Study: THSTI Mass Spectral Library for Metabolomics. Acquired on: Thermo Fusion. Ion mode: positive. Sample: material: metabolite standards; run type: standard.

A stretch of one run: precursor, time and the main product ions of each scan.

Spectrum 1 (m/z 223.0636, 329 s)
strong (>30%): 173.524
medium (5-30%): 131.988 215.665 126.516 79.065 209.013 188.535 54.336 84.374 59.597 67.597

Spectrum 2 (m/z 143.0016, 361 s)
strong (>30%): 84.960
medium (5-30%): 105.004 102.971 86.993 106.051 100.025 113.964 52.040 61.888

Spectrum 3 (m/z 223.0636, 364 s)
strong (>30%): 173.519 173.528
medium (5-30%): 54.485 93.208 204.526 60.433 77.130 59.029

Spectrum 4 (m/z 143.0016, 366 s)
strong (>30%): 84.960
medium (5-30%): 86.993 102.971 105.004
weak (<5%): 50.947

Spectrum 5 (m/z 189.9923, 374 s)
strong (>30%): 162.055
medium (5-30%): 84.960 131.988
weak (<5%): 130.980

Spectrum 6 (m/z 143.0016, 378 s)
strong (>30%): 84.960
medium (5-30%): 105.004 86.993 102.971 127.151
weak (<5%): 55.035

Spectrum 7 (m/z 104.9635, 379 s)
strong (>30%): 91.058
medium (5-30%): 96.996 95.016 81.001 93.037 95.050

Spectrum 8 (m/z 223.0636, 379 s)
strong (>30%): 84.960 149.024 55.030 141.889 72.927

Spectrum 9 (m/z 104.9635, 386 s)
strong (>30%): 91.058
medium (5-30%): 96.996 95.017 95.050 81.001 93.037 90.948

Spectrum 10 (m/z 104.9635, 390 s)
strong (>30%): 91.058
medium (5-30%): 95.017 81.001 96.996 93.037 95.050 90.948
weak (<5%): 66.909 55.921

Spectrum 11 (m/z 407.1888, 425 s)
strong (>30%): 407.193 349.184
medium (5-30%): 386.215 81.983 113.888 175.845

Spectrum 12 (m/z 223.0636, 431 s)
strong (>30%): 209.233 157.029 172.047 129.067 114.886

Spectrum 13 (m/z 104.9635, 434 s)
strong (>30%): 91.058
medium (5-30%): 96.996 95.017 81.001 93.037 69.963
weak (<5%): 60.026 67.016 69.961 61.972 68.974

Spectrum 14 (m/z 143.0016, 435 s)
strong (>30%): 84.960
medium (5-30%): 86.993 105.004 100.025

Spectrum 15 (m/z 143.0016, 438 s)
strong (>30%): 84.960
medium (5-30%): 105.004 100.025 86.993 107.070 113.908 110.853

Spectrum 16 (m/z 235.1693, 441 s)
strong (>30%): 84.960 116.071 179.107 56.088 235.170 97.976 78.982 173.027

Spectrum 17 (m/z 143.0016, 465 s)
strong (>30%): 84.960
medium (5-30%): 86.993 105.004 68.988 82.008 79.990 98.138
weak (<5%): 84.881 59.043

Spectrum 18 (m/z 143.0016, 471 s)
strong (>30%): 84.960
medium (5-30%): 105.004 86.993 100.025 113.964 101.869

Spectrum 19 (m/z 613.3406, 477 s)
strong (>30%): 613.341
weak (<5%): 482.531 291.100 436.445 333.941 386.031 599.943 581.492 55.933 104.888 375.359 141.119 114.142 149.068

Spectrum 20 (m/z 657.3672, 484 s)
strong (>30%): 657.369
medium (5-30%): 149.162 555.940 361.903 386.467 439.987 214.868 238.992 56.025 149.154

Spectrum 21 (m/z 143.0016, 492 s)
strong (>30%): 84.960
medium (5-30%): 86.993 105.004 102.971 100.025 115.150 113.965 55.079 105.086

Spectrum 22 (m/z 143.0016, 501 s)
strong (>30%): 84.960
medium (5-30%): 105.004 86.993 115.058 113.964 100.025 72.075 72.103
weak (<5%): 109.998

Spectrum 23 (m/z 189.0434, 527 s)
strong (>30%): 84.960
medium (5-30%): 173.519 173.528 138.494 169.501 102.971 66.303 137.466 97.835 131.221
weak (<5%): 55.321 52.101 59.788 92.491

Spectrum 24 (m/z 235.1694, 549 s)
strong (>30%): 84.960 179.108
medium (5-30%): 172.216 110.961 115.007 111.906 166.015 182.069 133.966 102.971

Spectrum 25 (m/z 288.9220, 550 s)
strong (>30%): 90.977
medium (5-30%): 231.031 277.967 206.929 120.031 67.034 228.235 115.140

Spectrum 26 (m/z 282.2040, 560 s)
strong (>30%): 250.178 134.098
medium (5-30%): 211.137 251.182

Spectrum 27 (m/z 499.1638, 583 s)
strong (>30%): 143.002 185.012 90.977 158.964 98.976 259.064 277.075 161.012 124.992 453.158 251.061
medium (5-30%): 365.094 233.050 295.087

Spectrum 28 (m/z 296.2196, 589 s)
strong (>30%): 296.222 84.960 201.867 57.974

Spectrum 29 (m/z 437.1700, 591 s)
strong (>30%): 303.120
medium (5-30%): 90.977 304.124 205.108 285.974 220.869 207.058

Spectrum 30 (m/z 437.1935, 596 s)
strong (>30%): 437.197
medium (5-30%): 303.123
weak (<5%): 90.977 303.290 126.045 293.191 168.959 231.163 294.999 55.062 110.023

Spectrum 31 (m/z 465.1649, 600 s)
strong (>30%): 465.165
medium (5-30%): 90.977 409.753 451.136 363.748 353.835
weak (<5%): 462.958 115.924 60.052 116.876

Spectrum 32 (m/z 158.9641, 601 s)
strong (>30%): 84.960
medium (5-30%): 117.041 102.971
weak (<5%): 135.051

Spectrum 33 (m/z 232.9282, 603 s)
strong (>30%): 173.520 84.960
medium (5-30%): 173.529 68.418 210.494 54.418 118.243 82.714 51.459 185.498 81.331 70.271
weak (<5%): 67.668 123.376

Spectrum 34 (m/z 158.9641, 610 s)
strong (>30%): 84.960
medium (5-30%): 117.040 102.971

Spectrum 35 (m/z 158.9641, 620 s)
strong (>30%): 84.960
medium (5-30%): 117.040 102.970
weak (<5%): 135.051

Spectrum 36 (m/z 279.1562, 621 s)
strong (>30%): 149.023 219.057
medium (5-30%): 158.928 84.960 201.048 80.949 176.940 204.935 186.923
weak (<5%): 232.929

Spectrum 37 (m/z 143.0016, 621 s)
strong (>30%): 84.960
medium (5-30%): 105.004 86.994 100.025 102.971 113.964
weak (<5%): 58.025 80.079

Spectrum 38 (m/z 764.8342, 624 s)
strong (>30%): 288.922 220.934
medium (5-30%): 90.977 158.965 350.895
weak (<5%): 90.975 117.986 226.953 585.532 418.882

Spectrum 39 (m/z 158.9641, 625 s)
strong (>30%): 84.960
medium (5-30%): 117.040 102.970 86.993

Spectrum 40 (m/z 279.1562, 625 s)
strong (>30%): 149.023 219.057
medium (5-30%): 84.960 158.928 80.949 176.940 201.048 204.935 232.929 186.924

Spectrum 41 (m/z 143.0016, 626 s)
strong (>30%): 84.960
medium (5-30%): 86.993 105.004 113.964 90.948 102.971 82.014 100.025
weak (<5%): 66.050

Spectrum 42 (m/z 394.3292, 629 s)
strong (>30%): 394.329 63.965 113.100

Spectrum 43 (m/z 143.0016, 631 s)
strong (>30%): 84.960
medium (5-30%): 105.004 86.993 102.971 113.965 100.025 82.014
weak (<5%): 134.856

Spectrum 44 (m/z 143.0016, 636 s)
strong (>30%): 84.960
medium (5-30%): 105.004 86.993 82.014 113.965 100.025 102.971 90.948

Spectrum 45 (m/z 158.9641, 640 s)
strong (>30%): 84.960
medium (5-30%): 102.970 117.040
weak (<5%): 99.030

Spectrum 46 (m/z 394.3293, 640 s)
strong (>30%): 119.040 323.260 170.853 391.273 313.286

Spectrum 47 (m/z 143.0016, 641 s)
strong (>30%): 84.960
medium (5-30%): 105.003 86.993 100.025 102.971 113.964 90.948
weak (<5%): 83.955 53.928

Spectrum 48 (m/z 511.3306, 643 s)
strong (>30%): 203.023 343.179 185.012
medium (5-30%): 221.033 325.169 361.190 90.977 357.194 344.183
weak (<5%): 217.038

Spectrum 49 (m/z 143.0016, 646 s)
strong (>30%): 84.960
medium (5-30%): 86.994 105.004 100.025 113.964
weak (<5%): 90.948

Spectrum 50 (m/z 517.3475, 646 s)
strong (>30%): 449.361
medium (5-30%): 450.368 309.205 90.977

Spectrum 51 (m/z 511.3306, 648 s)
strong (>30%): 203.023 343.179 185.012 221.033
medium (5-30%): 325.169 217.038 361.190 357.194 90.977
weak (<5%): 344.183

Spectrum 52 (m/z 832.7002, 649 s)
strong (>30%): 360.324 406.330 288.922
medium (5-30%): 90.977 220.936
weak (<5%): 407.335 546.706 93.874 301.214 361.329

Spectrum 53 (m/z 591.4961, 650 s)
strong (>30%): 431.044 494.420 241.727 119.158 323.129 92.002

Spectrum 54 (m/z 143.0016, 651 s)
strong (>30%): 84.960
medium (5-30%): 105.004 86.993 100.025
weak (<5%): 102.971

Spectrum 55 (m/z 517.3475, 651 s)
strong (>30%): 449.360
medium (5-30%): 309.205 90.977 450.368
weak (<5%): 158.966

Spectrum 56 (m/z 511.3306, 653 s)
strong (>30%): 203.023 343.179
medium (5-30%): 185.012 221.033 325.168 361.190 217.038 344.183
weak (<5%): 357.194

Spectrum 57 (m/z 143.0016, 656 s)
strong (>30%): 84.960
medium (5-30%): 86.993 105.004 102.971
weak (<5%): 100.025 87.994

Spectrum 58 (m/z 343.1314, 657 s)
strong (>30%): 343.133 124.958 196.900 59.958 193.966

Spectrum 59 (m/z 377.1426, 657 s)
strong (>30%): 232.930
medium (5-30%): 148.136 204.935 327.862 93.978 90.977 167.994 220.014

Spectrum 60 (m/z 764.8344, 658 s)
strong (>30%): 288.922 220.934
medium (5-30%): 90.977
weak (<5%): 158.965 226.953
